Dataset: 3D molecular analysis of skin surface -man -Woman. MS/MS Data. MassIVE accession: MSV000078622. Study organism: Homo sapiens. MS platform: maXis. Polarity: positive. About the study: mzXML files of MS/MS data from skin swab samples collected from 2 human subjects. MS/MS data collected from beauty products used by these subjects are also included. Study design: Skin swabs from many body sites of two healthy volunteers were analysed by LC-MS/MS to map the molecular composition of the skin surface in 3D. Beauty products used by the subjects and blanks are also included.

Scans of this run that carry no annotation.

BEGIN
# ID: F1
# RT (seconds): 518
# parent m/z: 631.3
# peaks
m/z 142.9 (11)
m/z 209.1 (8)
m/z 227.0 (21)
m/z 357.1 (9)
m/z 362.9 (22)
m/z 430.9 (11)
m/z 511.4 (8)
m/z 512.4 (8)
m/z 631.3 (100)
m/z 631.4 (14)
END

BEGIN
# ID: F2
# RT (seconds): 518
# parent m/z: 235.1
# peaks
m/z 80.8 (16)
m/z 88.0 (16)
m/z 130.6 (17)
m/z 137.1 (15)
m/z 176.1 (15)
m/z 232.2 (17)
m/z 233.1 (18)
m/z 233.1 (17)
m/z 235.1 (100)
m/z 235.2 (14)
END

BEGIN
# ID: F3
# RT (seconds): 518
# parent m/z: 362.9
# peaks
m/z 158.9 (28)
m/z 159.0 (36)
m/z 227.0 (100)
m/z 235.9 (31)
m/z 249.1 (24)
m/z 249.2 (24)
m/z 251.1 (27)
m/z 291.0 (27)
m/z 346.3 (26)
m/z 360.3 (28)
END

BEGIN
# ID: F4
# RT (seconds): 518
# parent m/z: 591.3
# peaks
m/z 227.0 (49)
m/z 252.9 (56)
m/z 508.4 (51)
m/z 540.9 (35)
m/z 551.4 (34)
m/z 555.8 (35)
m/z 586.7 (34)
m/z 588.3 (53)
m/z 591.3 (100)
m/z 591.6 (49)
END

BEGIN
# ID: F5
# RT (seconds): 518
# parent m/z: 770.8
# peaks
m/z 105.7 (32)
m/z 227.0 (100)
m/z 228.9 (33)
m/z 362.9 (51)
m/z 430.9 (45)
m/z 631.4 (39)
m/z 634.9 (93)
m/z 748.0 (33)
m/z 767.2 (36)
m/z 770.8 (40)
END

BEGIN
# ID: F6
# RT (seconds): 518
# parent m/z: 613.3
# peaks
m/z 227.0 (42)
m/z 339.1 (52)
m/z 461.3 (46)
m/z 530.4 (78)
m/z 543.3 (42)
m/z 562.4 (48)
m/z 576.9 (51)
m/z 610.5 (45)
m/z 611.3 (99)
m/z 613.3 (100)
END

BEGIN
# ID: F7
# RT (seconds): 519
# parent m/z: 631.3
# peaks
m/z 142.9 (20)
m/z 227.0 (36)
m/z 313.3 (18)
m/z 315.4 (15)
m/z 362.9 (44)
m/z 430.9 (23)
m/z 511.4 (23)
m/z 566.9 (17)
m/z 628.4 (15)
m/z 631.4 (100)
END

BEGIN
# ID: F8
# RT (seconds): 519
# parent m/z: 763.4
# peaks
m/z 142.9 (24)
m/z 159.0 (12)
m/z 338.6 (11)
m/z 490.9 (12)
m/z 543.3 (13)
m/z 558.9 (11)
m/z 643.3 (12)
m/z 643.5 (22)
m/z 761.7 (12)
m/z 763.4 (100)
END

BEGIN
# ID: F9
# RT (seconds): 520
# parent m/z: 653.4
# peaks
m/z 142.9 (37)
m/z 226.9 (66)
m/z 362.9 (74)
m/z 437.5 (46)
m/z 461.4 (33)
m/z 573.4 (100)
m/z 574.4 (70)
m/z 587.3 (34)
m/z 589.4 (34)
m/z 620.4 (35)
END

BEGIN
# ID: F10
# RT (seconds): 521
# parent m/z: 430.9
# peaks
m/z 112.2 (12)
m/z 132.0 (14)
m/z 226.0 (13)
m/z 227.0 (100)
m/z 227.0 (16)
m/z 235.1 (19)
m/z 292.9 (12)
m/z 362.9 (13)
m/z 386.2 (12)
m/z 429.3 (22)
END

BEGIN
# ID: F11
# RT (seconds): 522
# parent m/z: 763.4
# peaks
m/z 305.9 (8)
m/z 310.1 (7)
m/z 388.9 (8)
m/z 467.4 (8)
m/z 469.0 (7)
m/z 499.9 (8)
m/z 631.4 (7)
m/z 643.5 (22)
m/z 740.1 (7)
m/z 763.4 (100)
END

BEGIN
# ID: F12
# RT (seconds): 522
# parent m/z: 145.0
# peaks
m/z 77.3 (26)
m/z 104.0 (100)
m/z 106.0 (16)
m/z 122.0 (70)
m/z 123.0 (24)
m/z 124.0 (30)
m/z 132.0 (45)
m/z 134.0 (14)
m/z 135.5 (10)
m/z 145.0 (17)
END

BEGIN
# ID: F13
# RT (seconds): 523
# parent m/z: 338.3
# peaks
m/z 83.2 (30)
m/z 134.0 (32)
m/z 191.7 (28)
m/z 198.2 (51)
m/z 223.2 (37)
m/z 280.0 (26)
m/z 292.8 (28)
m/z 321.3 (59)
m/z 338.1 (100)
m/z 338.3 (63)
END

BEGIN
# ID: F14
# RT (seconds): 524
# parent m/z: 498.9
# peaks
m/z 159.0 (25)
m/z 227.0 (100)
m/z 229.0 (24)
m/z 294.9 (17)
m/z 320.9 (17)
m/z 340.1 (20)
m/z 360.9 (19)
m/z 362.9 (57)
m/z 435.8 (23)
m/z 496.3 (23)
END

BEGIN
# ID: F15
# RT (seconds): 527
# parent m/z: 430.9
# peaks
m/z 96.9 (28)
m/z 102.6 (20)
m/z 132.0 (24)
m/z 206.1 (19)
m/z 206.4 (20)
m/z 226.9 (100)
m/z 228.0 (19)
m/z 362.9 (50)
m/z 429.3 (36)
m/z 430.9 (38)
END

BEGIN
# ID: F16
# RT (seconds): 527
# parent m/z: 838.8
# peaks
m/z 159.0 (31)
m/z 227.0 (100)
m/z 294.9 (28)
m/z 336.9 (23)
m/z 362.9 (39)
m/z 430.9 (25)
m/z 431.9 (21)
m/z 770.8 (40)
m/z 807.5 (22)
m/z 838.8 (100)
END

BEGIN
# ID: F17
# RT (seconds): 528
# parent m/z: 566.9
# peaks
m/z 104.6 (25)
m/z 159.0 (33)
m/z 184.9 (24)
m/z 225.0 (32)
m/z 226.9 (84)
m/z 278.6 (27)
m/z 293.9 (25)
m/z 362.9 (100)
m/z 430.9 (60)
m/z 518.3 (24)
END

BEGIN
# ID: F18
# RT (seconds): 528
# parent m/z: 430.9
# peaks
m/z 95.1 (25)
m/z 209.7 (18)
m/z 218.7 (17)
m/z 227.0 (100)
m/z 228.0 (17)
m/z 250.8 (19)
m/z 294.9 (18)
m/z 360.3 (34)
m/z 362.9 (29)
m/z 429.3 (23)
END

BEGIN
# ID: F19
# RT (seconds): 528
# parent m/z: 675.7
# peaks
m/z 227.0 (39)
m/z 230.0 (40)
m/z 306.2 (38)
m/z 337.1 (71)
m/z 338.3 (100)
m/z 485.1 (38)
m/z 525.3 (41)
m/z 555.4 (46)
m/z 557.4 (52)
m/z 675.4 (88)
END

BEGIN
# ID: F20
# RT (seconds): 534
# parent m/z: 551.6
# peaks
m/z 91.0 (24)
m/z 227.0 (30)
m/z 275.1 (42)
m/z 299.3 (31)
m/z 337.2 (37)
m/z 487.2 (29)
m/z 491.9 (27)
m/z 528.0 (43)
m/z 529.0 (25)
m/z 551.6 (100)
END

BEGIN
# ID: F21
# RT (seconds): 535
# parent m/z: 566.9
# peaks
m/z 99.6 (23)
m/z 106.4 (19)
m/z 159.0 (30)
m/z 217.0 (21)
m/z 227.0 (76)
m/z 343.0 (23)
m/z 430.9 (100)
m/z 431.9 (35)
m/z 498.9 (26)
m/z 566.9 (28)
END

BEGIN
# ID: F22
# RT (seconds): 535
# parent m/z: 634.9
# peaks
m/z 159.0 (30)
m/z 215.9 (46)
m/z 227.0 (100)
m/z 352.2 (38)
m/z 362.9 (45)
m/z 430.9 (51)
m/z 461.1 (32)
m/z 522.8 (34)
m/z 617.4 (29)
m/z 632.4 (30)
END

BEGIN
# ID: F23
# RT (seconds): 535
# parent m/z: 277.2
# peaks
m/z 140.8 (31)
m/z 152.9 (66)
m/z 202.5 (40)
m/z 235.1 (47)
m/z 237.1 (42)
m/z 247.1 (28)
m/z 274.9 (27)
m/z 277.1 (43)
m/z 277.1 (95)
m/z 277.2 (100)
END

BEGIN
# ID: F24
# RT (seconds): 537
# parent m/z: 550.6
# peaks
m/z 296.3 (20)
m/z 299.3 (21)
m/z 398.8 (17)
m/z 414.6 (17)
m/z 545.4 (18)
m/z 547.8 (17)
m/z 548.6 (21)
m/z 550.6 (100)
m/z 550.7 (17)
m/z 550.8 (18)
END

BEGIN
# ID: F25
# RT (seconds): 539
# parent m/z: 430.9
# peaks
m/z 107.5 (28)
m/z 159.0 (34)
m/z 194.1 (26)
m/z 227.0 (100)
m/z 229.0 (27)
m/z 294.9 (62)
m/z 362.9 (84)
m/z 365.2 (35)
m/z 429.3 (28)
m/z 431.2 (34)
END

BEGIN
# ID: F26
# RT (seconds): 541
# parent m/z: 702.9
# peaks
m/z 113.1 (27)
m/z 159.0 (52)
m/z 180.6 (21)
m/z 227.0 (30)
m/z 362.9 (40)
m/z 365.1 (22)
m/z 430.9 (100)
m/z 682.3 (36)
m/z 698.9 (26)
m/z 702.9 (24)
END

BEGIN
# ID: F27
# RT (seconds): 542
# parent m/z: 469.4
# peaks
m/z 117.1 (14)
m/z 133.1 (17)
m/z 200.9 (23)
m/z 203.4 (15)
m/z 301.1 (23)
m/z 336.8 (17)
m/z 467.2 (20)
m/z 467.3 (19)
m/z 467.8 (33)
m/z 469.4 (100)
END

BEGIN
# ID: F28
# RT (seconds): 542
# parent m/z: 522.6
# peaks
m/z 144.3 (26)
m/z 184.9 (31)
m/z 205.2 (30)
m/z 227.0 (29)
m/z 298.3 (42)
m/z 337.9 (23)
m/z 388.8 (36)
m/z 456.8 (29)
m/z 472.9 (20)
m/z 522.6 (100)
END

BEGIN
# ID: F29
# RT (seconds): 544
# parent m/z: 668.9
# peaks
m/z 159.0 (31)
m/z 169.7 (27)
m/z 189.6 (26)
m/z 208.9 (28)
m/z 227.0 (60)
m/z 283.3 (39)
m/z 311.3 (49)
m/z 362.9 (48)
m/z 666.6 (100)
m/z 668.6 (61)
END

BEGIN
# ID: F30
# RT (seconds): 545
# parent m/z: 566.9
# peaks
m/z 113.0 (18)
m/z 226.9 (100)
m/z 230.9 (19)
m/z 286.6 (21)
m/z 294.9 (31)
m/z 362.9 (93)
m/z 430.9 (21)
m/z 431.0 (23)
m/z 431.9 (18)
m/z 498.9 (21)
END

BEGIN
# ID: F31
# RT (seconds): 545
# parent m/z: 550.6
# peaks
m/z 112.4 (36)
m/z 156.0 (25)
m/z 208.2 (31)
m/z 298.3 (52)
m/z 299.4 (26)
m/z 415.6 (27)
m/z 481.2 (32)
m/z 482.2 (26)
m/z 524.4 (30)
m/z 550.6 (100)
END

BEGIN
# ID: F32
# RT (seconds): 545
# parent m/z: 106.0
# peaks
m/z 83.2 (100)
END

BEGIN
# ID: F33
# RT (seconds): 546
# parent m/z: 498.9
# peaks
m/z 131.7 (19)
m/z 159.0 (16)
m/z 179.6 (28)
m/z 197.0 (15)
m/z 227.0 (100)
m/z 259.0 (18)
m/z 294.9 (17)
m/z 327.0 (20)
m/z 362.9 (29)
m/z 467.3 (16)
END

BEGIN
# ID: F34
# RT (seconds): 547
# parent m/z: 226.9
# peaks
m/z 84.4 (38)
m/z 85.9 (36)
m/z 92.0 (37)
m/z 113.1 (29)
m/z 120.0 (28)
m/z 136.5 (35)
m/z 159.0 (100)
m/z 161.0 (40)
m/z 187.1 (29)
m/z 225.1 (34)
END

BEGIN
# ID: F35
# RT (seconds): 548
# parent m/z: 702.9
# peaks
m/z 227.0 (92)
m/z 242.9 (27)
m/z 362.9 (40)
m/z 420.3 (17)
m/z 430.9 (31)
m/z 431.9 (17)
m/z 498.9 (20)
m/z 566.9 (100)
m/z 634.9 (22)
m/z 702.9 (48)
END

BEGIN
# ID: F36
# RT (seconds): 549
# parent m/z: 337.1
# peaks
m/z 114.8 (16)
m/z 140.1 (21)
m/z 201.0 (15)
m/z 201.1 (15)
m/z 221.2 (21)
m/z 302.9 (13)
m/z 303.3 (13)
m/z 321.3 (19)
m/z 337.1 (100)
m/z 337.2 (14)
END

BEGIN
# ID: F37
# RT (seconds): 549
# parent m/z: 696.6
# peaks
m/z 91.0 (18)
m/z 216.9 (21)
m/z 311.3 (80)
m/z 312.3 (19)
m/z 420.9 (20)
m/z 472.9 (19)
m/z 493.1 (20)
m/z 634.9 (20)
m/z 672.8 (22)
m/z 696.7 (100)
END

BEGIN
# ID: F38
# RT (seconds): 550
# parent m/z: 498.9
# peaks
m/z 124.2 (13)
m/z 137.0 (16)
m/z 159.0 (23)
m/z 172.2 (15)
m/z 227.0 (100)
m/z 228.0 (21)
m/z 294.9 (24)
m/z 362.9 (27)
m/z 365.1 (13)
m/z 434.9 (13)
END

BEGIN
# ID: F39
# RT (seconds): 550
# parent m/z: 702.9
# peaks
m/z 159.0 (17)
m/z 227.0 (100)
m/z 294.9 (17)
m/z 362.9 (29)
m/z 365.1 (16)
m/z 430.9 (30)
m/z 498.9 (18)
m/z 566.9 (45)
m/z 634.9 (29)
m/z 702.9 (30)
END

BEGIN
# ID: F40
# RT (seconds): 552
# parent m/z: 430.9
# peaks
m/z 159.0 (16)
m/z 190.0 (11)
m/z 199.2 (12)
m/z 200.3 (14)
m/z 227.0 (100)
m/z 229.0 (14)
m/z 235.8 (13)
m/z 294.9 (25)
m/z 362.9 (51)
m/z 364.9 (12)
END

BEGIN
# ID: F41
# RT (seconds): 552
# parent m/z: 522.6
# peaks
m/z 123.1 (18)
m/z 175.1 (17)
m/z 226.9 (14)
m/z 249.9 (14)
m/z 252.9 (24)
m/z 280.2 (13)
m/z 321.9 (14)
m/z 388.8 (25)
m/z 502.7 (14)
m/z 522.6 (100)
END

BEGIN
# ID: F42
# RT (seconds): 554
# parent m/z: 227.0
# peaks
m/z 82.1 (15)
m/z 86.0 (16)
m/z 102.7 (17)
m/z 144.0 (29)
m/z 148.0 (19)
m/z 158.9 (17)
m/z 159.0 (100)
m/z 184.1 (21)
m/z 186.0 (17)
m/z 187.0 (19)
END

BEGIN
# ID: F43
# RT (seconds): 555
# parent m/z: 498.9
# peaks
m/z 86.4 (10)
m/z 149.6 (11)
m/z 226.5 (12)
m/z 227.0 (100)
m/z 227.4 (10)
m/z 227.9 (10)
m/z 294.9 (26)
m/z 318.9 (9)
m/z 362.9 (16)
m/z 499.3 (10)
END

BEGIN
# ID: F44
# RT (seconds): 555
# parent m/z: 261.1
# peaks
m/z 89.2 (32)
m/z 105.9 (37)
m/z 179.0 (34)
m/z 222.8 (20)
m/z 259.0 (32)
m/z 259.1 (39)
m/z 259.2 (33)
m/z 261.0 (24)
m/z 261.1 (100)
m/z 261.2 (29)
END

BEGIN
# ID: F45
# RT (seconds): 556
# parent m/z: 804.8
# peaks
m/z 226.5 (32)
m/z 227.0 (100)
m/z 311.3 (31)
m/z 362.9 (37)
m/z 430.9 (41)
m/z 498.9 (48)
m/z 634.9 (27)
m/z 704.8 (28)
m/z 716.9 (28)
m/z 770.9 (50)
END

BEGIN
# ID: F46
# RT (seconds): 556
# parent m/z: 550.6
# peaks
m/z 240.1 (10)
m/z 243.9 (10)
m/z 274.2 (10)
m/z 277.2 (10)
m/z 337.1 (12)
m/z 389.8 (10)
m/z 391.2 (12)
m/z 515.4 (10)
m/z 550.6 (100)
m/z 550.7 (10)
END

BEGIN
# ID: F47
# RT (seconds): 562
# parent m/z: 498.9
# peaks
m/z 128.6 (11)
m/z 159.0 (18)
m/z 183.1 (14)
m/z 215.4 (13)
m/z 223.8 (15)
m/z 227.0 (100)
m/z 228.0 (11)
m/z 294.9 (39)
m/z 362.4 (12)
m/z 498.6 (15)
END

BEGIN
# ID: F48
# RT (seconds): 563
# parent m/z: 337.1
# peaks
m/z 121.4 (20)
m/z 147.0 (16)
m/z 195.7 (16)
m/z 225.1 (15)
m/z 303.3 (16)
m/z 321.3 (20)
m/z 335.1 (16)
m/z 335.2 (16)
m/z 337.1 (100)
m/z 337.2 (19)
END

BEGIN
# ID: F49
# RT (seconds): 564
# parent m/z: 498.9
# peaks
m/z 106.6 (7)
m/z 129.8 (7)
m/z 159.0 (6)
m/z 171.5 (8)
m/z 226.4 (7)
m/z 227.0 (100)
m/z 228.0 (7)
m/z 294.9 (22)
m/z 362.9 (23)
m/z 434.9 (8)
END

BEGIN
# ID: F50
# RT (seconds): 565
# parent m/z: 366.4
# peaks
m/z 98.3 (26)
m/z 161.0 (22)
m/z 229.0 (24)
m/z 320.9 (28)
m/z 366.1 (100)
m/z 366.2 (26)
m/z 366.3 (24)
m/z 366.4 (95)
m/z 366.4 (27)
m/z 366.6 (26)
END

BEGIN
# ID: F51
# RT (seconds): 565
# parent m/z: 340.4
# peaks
m/z 93.9 (30)
m/z 121.1 (29)
m/z 135.0 (21)
m/z 200.2 (27)
m/z 214.1 (19)
m/z 217.8 (27)
m/z 283.0 (20)
m/z 322.3 (23)
m/z 338.1 (100)
m/z 340.4 (74)
END

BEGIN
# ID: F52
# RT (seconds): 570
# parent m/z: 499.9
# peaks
m/z 159.0 (12)
m/z 171.6 (10)
m/z 227.0 (100)
m/z 228.0 (11)
m/z 294.9 (10)
m/z 337.1 (10)
m/z 344.9 (10)
m/z 362.9 (22)
m/z 430.9 (10)
m/z 490.9 (13)
END

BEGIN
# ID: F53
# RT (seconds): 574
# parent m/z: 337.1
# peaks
m/z 177.2 (17)
m/z 200.9 (15)
m/z 213.1 (19)
m/z 223.1 (16)
m/z 254.8 (11)
m/z 269.0 (12)
m/z 288.0 (10)
m/z 335.2 (12)
m/z 337.1 (100)
m/z 337.2 (17)
END

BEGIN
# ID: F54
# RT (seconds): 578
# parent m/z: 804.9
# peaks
m/z 227.0 (37)
m/z 362.9 (100)
m/z 430.9 (67)
m/z 541.1 (27)
m/z 566.9 (43)
m/z 667.8 (40)
m/z 702.9 (25)
m/z 802.6 (32)
m/z 803.2 (25)
m/z 804.8 (25)
END

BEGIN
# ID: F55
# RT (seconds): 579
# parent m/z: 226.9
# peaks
m/z 91.0 (28)
m/z 116.7 (38)
m/z 129.0 (40)
m/z 140.6 (52)
m/z 145.1 (31)
m/z 159.0 (100)
m/z 161.0 (40)
m/z 185.0 (32)
m/z 225.1 (5)
END

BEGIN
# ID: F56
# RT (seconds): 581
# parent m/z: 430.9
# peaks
m/z 108.4 (12)
m/z 123.6 (11)
m/z 150.0 (11)
m/z 159.0 (20)
m/z 227.0 (100)
m/z 249.2 (14)
m/z 294.9 (24)
m/z 362.9 (36)
m/z 365.1 (11)
m/z 430.9 (14)
END

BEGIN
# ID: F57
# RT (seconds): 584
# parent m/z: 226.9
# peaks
m/z 91.0 (15)
m/z 116.3 (14)
m/z 155.1 (23)
m/z 159.0 (100)
m/z 160.0 (19)
m/z 161.0 (15)
m/z 162.0 (16)
m/z 209.1 (18)
m/z 211.1 (15)
m/z 227.0 (16)
END

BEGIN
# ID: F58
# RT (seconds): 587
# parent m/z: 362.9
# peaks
m/z 132.9 (12)
m/z 159.0 (27)
m/z 170.9 (12)
m/z 192.9 (10)
m/z 227.0 (100)
m/z 227.9 (9)
m/z 234.9 (9)
m/z 298.0 (10)
m/z 361.1 (9)
m/z 363.2 (10)
END

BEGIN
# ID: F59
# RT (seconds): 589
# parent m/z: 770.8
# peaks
m/z 159.0 (27)
m/z 227.0 (100)
m/z 362.9 (40)
m/z 430.9 (29)
m/z 498.9 (29)
m/z 566.9 (23)
m/z 634.9 (46)
m/z 702.9 (37)
m/z 703.8 (23)
m/z 770.9 (59)
END

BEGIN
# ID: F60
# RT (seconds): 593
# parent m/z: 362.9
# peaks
m/z 100.2 (16)
m/z 122.9 (17)
m/z 159.0 (53)
m/z 170.0 (14)
m/z 224.9 (14)
m/z 226.4 (14)
m/z 227.0 (100)
m/z 249.2 (16)
m/z 293.2 (16)
m/z 361.2 (20)
END

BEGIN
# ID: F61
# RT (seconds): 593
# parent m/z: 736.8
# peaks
m/z 159.0 (50)
m/z 227.0 (100)
m/z 252.0 (24)
m/z 294.9 (40)
m/z 362.9 (55)
m/z 363.9 (24)
m/z 430.9 (40)
m/z 566.9 (40)
m/z 702.8 (23)
m/z 733.4 (23)
END

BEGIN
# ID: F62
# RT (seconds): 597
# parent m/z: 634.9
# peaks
m/z 159.0 (28)
m/z 226.9 (47)
m/z 362.9 (100)
m/z 416.4 (13)
m/z 430.9 (77)
m/z 431.9 (13)
m/z 432.9 (15)
m/z 548.7 (17)
m/z 599.9 (13)
m/z 631.0 (14)
END

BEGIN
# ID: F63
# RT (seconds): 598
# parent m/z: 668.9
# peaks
m/z 226.9 (100)
m/z 284.3 (88)
m/z 298.3 (40)
m/z 311.3 (54)
m/z 312.3 (58)
m/z 362.9 (43)
m/z 498.9 (39)
m/z 566.9 (46)
m/z 666.6 (91)
m/z 668.6 (44)
END

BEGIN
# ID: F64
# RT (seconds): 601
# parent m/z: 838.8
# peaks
m/z 157.8 (35)
m/z 159.0 (42)
m/z 227.0 (100)
m/z 242.9 (30)
m/z 304.9 (30)
m/z 430.9 (33)
m/z 566.9 (30)
m/z 567.9 (87)
m/z 636.9 (30)
m/z 702.9 (33)
END

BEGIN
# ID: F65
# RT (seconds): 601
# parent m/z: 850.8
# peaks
m/z 227.0 (50)
m/z 242.9 (100)
m/z 308.9 (37)
m/z 430.9 (38)
m/z 510.9 (33)
m/z 650.9 (41)
m/z 676.0 (34)
m/z 807.8 (53)
m/z 808.0 (61)
m/z 847.3 (40)
END
